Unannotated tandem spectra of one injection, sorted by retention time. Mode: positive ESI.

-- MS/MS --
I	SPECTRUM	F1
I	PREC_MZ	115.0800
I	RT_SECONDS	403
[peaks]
61.046  0.066
69.070  0.466
70.066  0.109
88.076  1.000

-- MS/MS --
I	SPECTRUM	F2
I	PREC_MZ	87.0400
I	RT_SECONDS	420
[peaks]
56.965  0.147
59.050  0.199
70.066  1.000

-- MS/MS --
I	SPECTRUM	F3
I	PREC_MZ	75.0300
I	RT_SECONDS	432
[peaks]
52.418  0.690
53.412  0.771
60.265  0.774
64.057  1.000
67.303  0.911
71.895  0.850

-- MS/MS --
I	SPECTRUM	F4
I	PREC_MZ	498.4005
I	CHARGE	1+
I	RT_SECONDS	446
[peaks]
72.919  0.066
74.934  0.041
88.869  0.047
89.098  0.047
113.938  0.080
125.122  0.050
130.887  0.049
209.165  0.089
244.977  0.056
322.247  0.399
323.252  0.088
343.773  0.075
435.333  1.000
436.335  0.233
453.344  0.800
454.350  0.073

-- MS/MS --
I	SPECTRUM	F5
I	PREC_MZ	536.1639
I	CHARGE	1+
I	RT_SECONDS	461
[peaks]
51.040  0.056
57.034  0.053
73.047  0.127
148.818  0.098
149.044  0.541
167.055  0.146
211.096  0.083
212.100  0.084
239.091  0.069
281.050  0.486
299.060  1.000
300.063  0.304
344.975  0.148
353.007  0.078
359.030  0.116
482.501  0.090

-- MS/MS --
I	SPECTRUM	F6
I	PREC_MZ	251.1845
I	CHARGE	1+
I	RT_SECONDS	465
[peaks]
59.050  0.570
95.086  0.030
98.984  0.061
101.060  0.244
120.057  0.109
149.023  1.000
177.055  0.038
194.941  0.056

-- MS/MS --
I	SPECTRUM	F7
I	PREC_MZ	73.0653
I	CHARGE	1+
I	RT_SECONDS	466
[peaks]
59.049  0.121
73.065  1.000

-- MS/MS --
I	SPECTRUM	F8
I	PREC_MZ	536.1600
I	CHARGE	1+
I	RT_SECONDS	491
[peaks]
70.978  0.062
73.048  0.082
81.102  0.056
95.103  0.053
101.873  0.075
125.938  0.070
148.819  0.101
149.044  0.522
167.055  0.264
203.872  0.082
281.051  0.390
299.060  1.000
300.060  0.106
344.975  0.143
378.081  0.093
415.032  0.087
455.733  0.104

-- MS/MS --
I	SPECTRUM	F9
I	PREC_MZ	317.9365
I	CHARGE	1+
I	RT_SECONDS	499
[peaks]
64.931  0.051
69.936  0.060
72.919  0.090
107.049  0.385
108.052  0.060
127.009  0.256
143.969  0.327
155.961  0.065
156.850  0.065
159.981  0.125
161.980  0.625
171.975  0.083
190.929  0.297
192.944  0.123
206.941  0.118
208.938  1.000
209.946  0.671

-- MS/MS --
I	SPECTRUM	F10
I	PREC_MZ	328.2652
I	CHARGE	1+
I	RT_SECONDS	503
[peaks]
75.027  1.000
93.037  0.315
98.984  0.898
117.073  0.238
286.221  0.125
304.230  0.165

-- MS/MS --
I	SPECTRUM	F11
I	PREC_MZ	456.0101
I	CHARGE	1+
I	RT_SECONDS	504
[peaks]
74.097  0.080
76.896  0.046
90.024  0.058
113.936  0.064
137.856  0.063
148.815  0.074
194.988  0.059
231.165  0.069
269.780  0.055
402.963  1.000
403.964  0.304
404.942  0.223
446.350  0.082
451.395  0.073

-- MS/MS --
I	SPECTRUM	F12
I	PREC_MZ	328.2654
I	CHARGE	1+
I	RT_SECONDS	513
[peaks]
75.027  1.000
93.037  0.315
98.984  0.477
117.073  0.166
286.218  0.120
304.229  0.159

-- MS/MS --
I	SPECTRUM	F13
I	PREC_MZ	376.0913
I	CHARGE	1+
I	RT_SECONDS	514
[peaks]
90.026  0.031
96.045  0.125
98.006  0.064
109.101  0.034
159.954  0.032
182.895  0.034
188.034  0.077
219.940  0.110
249.897  0.213
250.905  0.189
251.914  0.059
267.907  0.367
299.768  0.036
316.070  1.000
317.074  0.075
329.131  0.034
336.672  0.035

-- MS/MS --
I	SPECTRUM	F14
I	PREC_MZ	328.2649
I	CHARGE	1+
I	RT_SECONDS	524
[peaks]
75.027  1.000
93.037  0.377
98.984  0.356
117.073  0.212
286.218  0.110
304.229  0.193

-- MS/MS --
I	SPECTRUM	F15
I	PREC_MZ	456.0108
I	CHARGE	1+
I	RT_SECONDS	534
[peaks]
402.910  0.044
402.963  1.000
403.963  0.278
404.943  0.103

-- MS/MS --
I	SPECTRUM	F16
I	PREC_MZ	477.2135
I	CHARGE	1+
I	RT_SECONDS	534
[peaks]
74.097  1.000
77.881  0.030
78.947  0.032
79.881  0.037
79.886  0.031
167.918  0.036
190.121  0.036
209.117  0.044
285.030  0.054
344.103  0.185
372.097  0.946
373.100  0.194

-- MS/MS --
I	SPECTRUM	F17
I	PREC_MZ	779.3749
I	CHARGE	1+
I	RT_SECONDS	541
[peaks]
344.101  0.129
372.097  1.000
373.100  0.107
376.260  0.033

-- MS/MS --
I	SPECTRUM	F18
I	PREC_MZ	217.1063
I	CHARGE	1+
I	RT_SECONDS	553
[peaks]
55.055  0.039
69.070  0.600
83.050  0.182
85.065  0.031
89.060  0.104
95.086  0.036
101.060  0.101
111.044  0.417
111.117  0.372
128.950  0.048
129.054  0.044
129.971  0.040
155.070  1.000
173.080  0.768
175.976  0.036
199.096  0.051
217.105  0.902

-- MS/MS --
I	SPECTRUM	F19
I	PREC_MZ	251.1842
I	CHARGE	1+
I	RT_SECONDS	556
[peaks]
59.050  0.412
90.026  0.031
98.984  0.061
101.060  0.102
109.102  0.031
120.057  0.049
148.821  0.030
149.023  1.000
150.027  0.037
177.054  0.035
194.940  0.031

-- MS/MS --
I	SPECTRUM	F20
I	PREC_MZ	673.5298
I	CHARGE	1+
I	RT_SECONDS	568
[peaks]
62.942  0.054
75.027  1.000
79.899  0.063
93.036  0.080
112.066  0.062
117.073  0.300
148.811  0.072
297.002  0.072
304.229  0.137
384.240  0.070
545.985  0.070
561.315  0.068
668.857  0.082

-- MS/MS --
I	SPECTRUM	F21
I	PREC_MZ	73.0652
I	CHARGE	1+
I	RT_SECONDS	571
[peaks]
52.039  0.093
56.050  0.180
58.376  0.102
62.694  0.114
63.903  0.110
70.350  0.112
73.065  1.000

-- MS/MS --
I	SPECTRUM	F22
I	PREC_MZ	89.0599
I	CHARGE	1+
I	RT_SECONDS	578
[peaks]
72.045  1.000
72.081  0.265
89.060  0.058

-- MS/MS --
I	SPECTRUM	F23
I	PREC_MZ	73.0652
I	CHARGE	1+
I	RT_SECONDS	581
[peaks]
55.055  0.195
56.965  0.141
73.065  1.000

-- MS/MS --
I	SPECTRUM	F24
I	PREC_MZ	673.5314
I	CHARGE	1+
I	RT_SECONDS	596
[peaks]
75.027  1.000
93.037  0.207
117.073  0.328
286.219  0.190
304.228  0.239
328.267  0.092
360.237  0.036

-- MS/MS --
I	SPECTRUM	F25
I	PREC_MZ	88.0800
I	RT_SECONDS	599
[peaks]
70.066  0.346
72.045  1.000
73.953  0.181

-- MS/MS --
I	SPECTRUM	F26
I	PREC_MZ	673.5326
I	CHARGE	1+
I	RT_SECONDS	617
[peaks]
75.027  1.000
93.037  0.240
117.073  0.412
286.219  0.170
304.228  0.224
328.266  0.110

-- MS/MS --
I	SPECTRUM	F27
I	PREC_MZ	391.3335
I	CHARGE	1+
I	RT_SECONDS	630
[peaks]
57.070  0.044
71.086  0.041
75.027  0.419
90.024  0.037
93.037  0.068
113.937  0.049
114.091  0.046
117.073  0.190
148.815  0.052
149.023  1.000
186.221  0.046
272.311  0.041
275.094  0.039
276.122  0.035
286.220  0.158
304.229  0.200

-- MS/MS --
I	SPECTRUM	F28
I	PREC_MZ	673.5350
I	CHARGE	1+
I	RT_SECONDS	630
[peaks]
75.027  1.000
93.037  0.305
117.073  0.361
286.219  0.135
304.228  0.218
328.265  0.113

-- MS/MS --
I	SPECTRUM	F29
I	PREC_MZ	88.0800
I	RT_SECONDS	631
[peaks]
60.081  0.060
70.066  0.177
72.045  0.161
76.902  0.022
88.076  1.000

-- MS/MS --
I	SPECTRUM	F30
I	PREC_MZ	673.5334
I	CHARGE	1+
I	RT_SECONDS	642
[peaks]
75.027  1.000
93.037  0.223
117.073  0.397
286.218  0.167
304.229  0.220
328.264  0.124

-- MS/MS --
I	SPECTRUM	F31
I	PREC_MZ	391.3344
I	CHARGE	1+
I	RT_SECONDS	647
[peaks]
57.071  0.046
75.027  0.375
93.037  0.081
114.091  0.082
117.073  0.195
149.023  1.000
150.027  0.039
209.979  0.042
286.220  0.043
294.876  0.038
304.230  0.192
330.380  0.039

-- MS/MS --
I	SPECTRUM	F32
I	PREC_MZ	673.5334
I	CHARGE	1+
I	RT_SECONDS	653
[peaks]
75.026  1.000
93.037  0.253
117.073  0.386
286.218  0.142
304.229  0.222
328.265  0.134
360.236  0.032

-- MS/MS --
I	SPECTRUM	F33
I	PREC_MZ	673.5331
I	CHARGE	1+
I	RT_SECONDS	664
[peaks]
75.027  1.000
93.037  0.295
117.073  0.399
286.219  0.158
304.229  0.229
305.232  0.037
328.265  0.088
360.237  0.041

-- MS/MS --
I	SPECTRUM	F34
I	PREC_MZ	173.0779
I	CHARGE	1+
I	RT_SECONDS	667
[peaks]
90.025  0.066
109.101  0.103
111.044  0.087
173.078  1.000

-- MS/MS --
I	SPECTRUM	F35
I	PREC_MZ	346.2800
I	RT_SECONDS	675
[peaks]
75.027  1.000
93.037  0.295
117.073  0.313
230.211  0.053
286.219  0.534
287.221  0.063
304.229  0.823
305.232  0.119

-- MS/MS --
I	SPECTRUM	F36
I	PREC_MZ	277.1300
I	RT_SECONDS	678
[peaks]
115.039  0.138
129.018  0.145
133.049  0.119
157.049  1.000
158.053  0.039
190.000  0.033

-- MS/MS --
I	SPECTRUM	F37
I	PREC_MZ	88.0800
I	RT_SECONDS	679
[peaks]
54.061  0.343
60.081  0.357
62.969  0.329
70.065  1.000
70.949  0.346
72.045  0.456
72.919  0.355

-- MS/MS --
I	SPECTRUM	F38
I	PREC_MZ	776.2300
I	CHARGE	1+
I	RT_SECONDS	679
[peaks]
73.047  0.818
91.058  0.374
149.044  0.363
167.055  0.142
221.084  0.053
223.063  0.385
225.043  0.206
227.022  0.100
239.094  0.055
268.977  0.329
281.050  0.370
285.009  0.773
286.009  0.071
299.061  0.782
300.062  0.086
324.986  0.056
341.016  0.287
344.975  0.078
355.068  1.000
356.069  0.141
359.026  0.698
360.025  0.111

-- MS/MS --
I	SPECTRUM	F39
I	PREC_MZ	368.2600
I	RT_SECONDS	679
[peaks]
51.825  0.054
55.778  0.064
56.657  0.060
63.821  0.071
66.649  0.067
76.494  0.071
94.408  0.069
203.101  0.076
368.257  1.000

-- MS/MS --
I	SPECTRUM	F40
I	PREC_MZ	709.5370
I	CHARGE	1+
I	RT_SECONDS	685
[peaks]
59.976  0.046
75.027  0.107
112.034  0.066
126.135  0.069
258.946  0.076
304.231  0.089
349.424  0.070
353.265  1.000
379.259  0.545
691.527  0.261

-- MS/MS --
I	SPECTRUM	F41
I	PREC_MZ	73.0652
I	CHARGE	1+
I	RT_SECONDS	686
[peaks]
50.291  0.438
50.889  0.382
53.034  0.440
60.264  0.629
69.976  0.443
73.065  1.000

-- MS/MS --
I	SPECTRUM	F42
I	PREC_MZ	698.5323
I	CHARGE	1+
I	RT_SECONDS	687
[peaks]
103.877  0.052
113.914  0.063
113.937  0.087
141.014  0.074
148.817  0.075
197.992  0.071
368.257  1.000
369.263  0.139
432.752  0.101
602.672  0.099
656.309  0.094
665.521  0.100

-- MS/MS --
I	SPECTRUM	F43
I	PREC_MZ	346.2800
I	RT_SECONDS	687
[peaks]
75.027  1.000
93.037  0.284
117.073  0.289
230.211  0.055
242.229  0.031
286.219  0.594
287.221  0.081
304.229  0.811
305.232  0.109

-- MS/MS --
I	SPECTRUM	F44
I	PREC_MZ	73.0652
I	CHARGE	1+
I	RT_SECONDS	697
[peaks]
53.418  0.442
56.181  0.387
66.682  0.440
70.292  0.368
71.499  0.408
73.065  1.000

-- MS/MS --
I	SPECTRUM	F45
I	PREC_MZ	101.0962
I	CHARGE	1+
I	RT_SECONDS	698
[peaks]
59.061  1.000
60.045  0.107
61.075  0.107
74.097  0.200

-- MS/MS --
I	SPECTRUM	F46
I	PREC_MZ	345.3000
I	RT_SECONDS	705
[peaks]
57.071  0.046
71.086  0.047
75.027  1.000
81.070  0.047
93.037  0.302
95.086  0.070
109.101  0.033
117.073  0.333
230.210  0.062
286.219  0.522
304.229  0.858
327.288  0.064

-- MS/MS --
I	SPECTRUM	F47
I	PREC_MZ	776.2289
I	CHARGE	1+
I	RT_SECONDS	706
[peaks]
73.047  0.890
85.011  0.050
91.058  0.246
113.933  0.059
149.045  0.295
152.186  0.057
167.055  0.128
223.064  0.406
225.043  0.115
227.023  0.059
268.978  0.335
281.051  0.139
285.009  0.844
299.061  1.000
300.062  0.090
341.017  0.248
342.018  0.070
355.069  0.987
356.072  0.082
359.026  0.632
360.028  0.085

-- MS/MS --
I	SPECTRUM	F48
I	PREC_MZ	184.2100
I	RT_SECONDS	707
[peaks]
69.045  0.289
75.027  0.314
93.037  0.103
143.063  0.972
167.100  1.000
169.079  0.117

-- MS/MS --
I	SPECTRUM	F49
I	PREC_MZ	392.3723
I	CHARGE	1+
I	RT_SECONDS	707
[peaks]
90.024  0.074
114.091  0.082
149.023  1.000
150.026  0.102
186.222  0.504
385.780  0.081

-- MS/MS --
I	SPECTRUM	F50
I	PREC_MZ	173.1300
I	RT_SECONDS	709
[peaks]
61.971  0.058
79.952  0.066
94.104  0.074
102.900  0.067
131.086  0.150
148.822  0.076
173.132  1.000

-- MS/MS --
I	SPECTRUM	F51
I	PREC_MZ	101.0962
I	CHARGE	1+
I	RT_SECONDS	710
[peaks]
58.066  0.079
59.061  1.000
74.097  0.290

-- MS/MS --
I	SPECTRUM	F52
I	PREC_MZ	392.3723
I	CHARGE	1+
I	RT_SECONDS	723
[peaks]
50.051  0.054
103.117  0.069
116.938  0.077
149.023  1.000
186.222  0.342
279.012  0.074
283.867  0.092
304.230  0.104
332.306  0.086

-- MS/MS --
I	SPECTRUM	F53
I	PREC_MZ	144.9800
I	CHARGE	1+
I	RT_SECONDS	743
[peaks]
62.930  0.234
103.956  1.000
121.966  0.915
131.962  0.102
144.982  0.031

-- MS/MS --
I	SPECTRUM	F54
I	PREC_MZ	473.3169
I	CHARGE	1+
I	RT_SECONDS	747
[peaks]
55.065  0.052
114.091  0.333
148.813  0.101
193.942  0.075
269.032  0.094
305.131  0.405
361.191  1.000
441.774  0.098
455.762  0.115

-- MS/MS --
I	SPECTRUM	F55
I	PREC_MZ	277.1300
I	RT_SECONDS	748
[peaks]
105.019  0.045
115.039  0.166
129.018  0.165
133.050  0.078
157.049  1.000
158.052  0.032

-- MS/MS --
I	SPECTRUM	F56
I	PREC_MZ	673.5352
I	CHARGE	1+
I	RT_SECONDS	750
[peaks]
75.027  1.000
93.037  0.281
115.872  0.053
117.073  0.403
232.799  0.056
303.981  0.062
304.230  0.275
322.257  0.059
328.265  0.119
337.968  0.058
367.345  0.054
489.993  0.065
536.865  0.059

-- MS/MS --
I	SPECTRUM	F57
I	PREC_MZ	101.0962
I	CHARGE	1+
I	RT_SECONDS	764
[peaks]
59.061  1.000
72.918  0.206
74.097  0.506
90.023  0.218

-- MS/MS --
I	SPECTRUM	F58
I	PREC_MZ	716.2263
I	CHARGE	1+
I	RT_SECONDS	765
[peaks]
55.009  0.055
72.920  0.105
73.047  0.815
89.919  0.062
91.058  0.300
149.044  0.184
152.934  0.071
193.859  0.077
223.064  0.130
225.044  0.094
237.080  1.000
239.097  0.113
268.978  0.382
281.051  0.141
285.009  0.834
299.061  0.657
341.018  0.365
355.068  0.917
359.026  0.692
470.478  0.086
601.352  0.093
640.659  0.085

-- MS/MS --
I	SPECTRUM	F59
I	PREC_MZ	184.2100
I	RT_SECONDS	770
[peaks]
69.045  0.238
75.027  0.287
93.037  0.112
143.063  0.712
167.099  1.000
169.078  0.057

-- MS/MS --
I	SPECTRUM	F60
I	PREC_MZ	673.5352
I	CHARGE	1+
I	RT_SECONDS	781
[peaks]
75.027  1.000
93.037  0.147
113.936  0.067
117.073  0.293
127.157  0.070
225.875  0.066
228.195  0.074
304.229  0.149
328.265  0.071
370.098  0.069
453.084  0.082
576.105  0.070

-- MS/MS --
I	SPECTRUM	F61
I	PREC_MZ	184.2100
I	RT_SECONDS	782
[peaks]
69.045  0.257
75.027  0.262
93.037  0.127
143.063  0.825
167.099  1.000
169.079  0.075

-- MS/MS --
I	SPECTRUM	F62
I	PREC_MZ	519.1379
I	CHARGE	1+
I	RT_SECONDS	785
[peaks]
55.011  0.039
73.047  0.228
79.917  0.043
90.023  0.053
91.058  0.051
113.935  0.067
148.814  0.075
149.045  0.518
167.055  0.238
200.246  0.050
281.051  0.309
291.678  0.095
299.061  1.000
344.976  0.129
360.771  0.056
464.183  0.067

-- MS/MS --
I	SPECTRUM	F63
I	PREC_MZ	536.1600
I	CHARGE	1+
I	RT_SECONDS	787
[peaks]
73.047  0.203
91.058  0.072
149.044  0.484
167.055  0.230
221.084  0.086
223.063  0.088
225.042  0.045
239.094  0.087
281.050  0.459
282.051  0.067
283.029  0.033
299.061  1.000
300.061  0.135
326.965  0.036
341.016  0.040
344.975  0.225
345.975  0.033
359.026  0.102
415.036  0.105

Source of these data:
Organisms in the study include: Bacteria, Fungi
Instrument: Q Exactive Plus
Run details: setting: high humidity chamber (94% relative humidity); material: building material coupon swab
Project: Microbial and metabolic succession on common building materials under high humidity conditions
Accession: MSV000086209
